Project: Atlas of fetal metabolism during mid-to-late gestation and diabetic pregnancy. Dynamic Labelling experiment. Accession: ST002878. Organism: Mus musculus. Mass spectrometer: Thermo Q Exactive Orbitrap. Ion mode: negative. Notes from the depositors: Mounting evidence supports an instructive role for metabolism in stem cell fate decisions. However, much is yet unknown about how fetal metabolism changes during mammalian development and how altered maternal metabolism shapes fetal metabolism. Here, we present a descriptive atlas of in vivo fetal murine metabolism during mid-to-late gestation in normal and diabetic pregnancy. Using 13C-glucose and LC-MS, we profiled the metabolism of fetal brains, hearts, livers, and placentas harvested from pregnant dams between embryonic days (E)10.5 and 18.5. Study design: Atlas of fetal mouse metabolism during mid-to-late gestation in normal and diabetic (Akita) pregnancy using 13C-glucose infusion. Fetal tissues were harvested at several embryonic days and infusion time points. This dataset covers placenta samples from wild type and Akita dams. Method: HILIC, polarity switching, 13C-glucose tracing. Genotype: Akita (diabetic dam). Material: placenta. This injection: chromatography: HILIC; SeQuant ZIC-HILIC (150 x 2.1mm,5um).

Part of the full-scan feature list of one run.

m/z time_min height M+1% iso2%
580.8098 0.38 6.7e3 - -
486.9885 0.38 5.5e3 - -
556.7917 0.43 6.3e3 - -
207.0486 0.49 7.7e3 - -
260.8784 0.49 5.9e3 - -
290.0279 0.54 3.5e4 - -
225.0752 0.54 5.9e3 - -
133.9900 0.54 5.5e3 - -
261.1118 0.54 5.5e3 - -
197.1531 0.60 5.4e3 - -
421.0171 0.60 5.3e3 - -
197.0804 0.60 5.2e3 - -
312.9127 0.66 9.3e4 - -
735.8645 0.66 7.5e3 - -
368.8816 0.66 7.2e3 - -
532.9371 0.66 7.0e3 - -
366.8420 0.66 6.8e3 - -
326.9159 0.66 6.7e3 - -
399.8817 0.66 6.4e3 - -
466.8497 0.66 5.1e3 - -
206.9483 0.72 1.5e5 - -
391.8676 0.72 7.2e3 - -
71.0123 0.72 6.8e3 - -
325.1543 0.72 6.1e3 - -
202.9510 0.72 5.4e3 - -
93.9709 0.72 5.1e3 - -
355.8707 0.78 8.2e3 - -
229.0703 0.78 7.2e3 - -
133.9219 0.78 5.6e3 - -
139.0495 0.78 5.3e3 - -
418.9764 0.83 6.1e3 - -
259.9311 0.83 6.0e3 - -
109.0279 0.83 5.9e3 - -
276.9303 0.89 6.8e3 - -
181.0603 0.89 6.1e3 - -
420.1676 0.89 5.3e3 - -
342.1328 0.94 6.1e3 - -
248.9719 1.00 6.0e3 - -
173.9558 1.00 5.9e3 - -
211.1072 1.11 5.8e3 - -
121.0642 1.11 5.4e3 - -
199.9526 1.11 5.1e3 - -
408.8262 1.17 9.4e3 - -
197.0804 1.17 5.8e3 - -
295.8891 1.22 1.7e4 - -
74.9604 1.22 1.3e4 - -
297.8863 1.22 8.5e3 - -
99.9555 1.22 6.3e3 - -
85.9577 1.22 6.0e3 - -
76.9574 1.22 5.9e3 - -
182.9710 1.22 5.7e3 - -
286.8891 1.28 6.2e4 - -
180.9246 1.28 5.8e4 - -
248.8936 1.28 3.1e4 - -
227.0553 1.28 2.0e4 - -
369.9678 1.28 1.9e4 - -
189.9250 1.28 1.4e4 - -
220.9171 1.28 8.4e3 - -
410.8193 1.28 6.7e3 - -
474.7974 1.28 6.6e3 - -
140.9320 1.28 5.3e3 - -
246.8966 1.33 1.0e5 - -
246.0558 1.33 5.3e4 - -
352.8602 1.33 4.8e4 - -
224.0114 1.33 3.1e4 - -
458.8240 1.33 2.2e4 - -
288.8863 1.33 2.0e4 - -
118.9500 1.33 1.9e4 - -
435.9393 1.33 1.4e4 - -
302.8630 1.33 1.3e4 - -
368.8341 1.33 1.2e4 - -
498.8167 1.33 8.0e3 - -
232.9232 1.33 7.6e3 - -
344.8473 1.33 7.1e3 - -
331.9724 1.33 6.1e3 - -
229.0525 1.33 6.0e3 - -
392.8528 1.39 3.5e4 - -
92.9264 1.39 2.7e4 - -
196.0635 1.39 2.5e4 - -
329.9755 1.39 2.0e4 - -
182.9217 1.39 2.0e4 - -
248.0528 1.39 2.0e4 - -
94.9235 1.39 1.9e4 - -
166.0468 1.39 1.8e4 - -
354.8572 1.39 1.6e4 - -
262.8706 1.39 1.6e4 - -
83.9607 1.39 1.5e4 - -
119.9453 1.39 1.1e4 - -
238.8833 1.39 1.1e4 - -
240.8803 1.39 1.0e4 - -
335.8819 1.39 1.0e4 - -
475.9317 1.39 9.4e3 - -
208.9330 1.39 9.0e3 - -
541.9030 1.39 7.9e3 - -
304.8544 1.39 7.6e3 - -
328.1667 1.39 7.5e3 - -
401.8537 1.39 7.3e3 - -
158.9426 1.39 7.1e3 - -
122.0343 1.39 6.6e3 - -
120.9471 1.39 6.5e3 - -
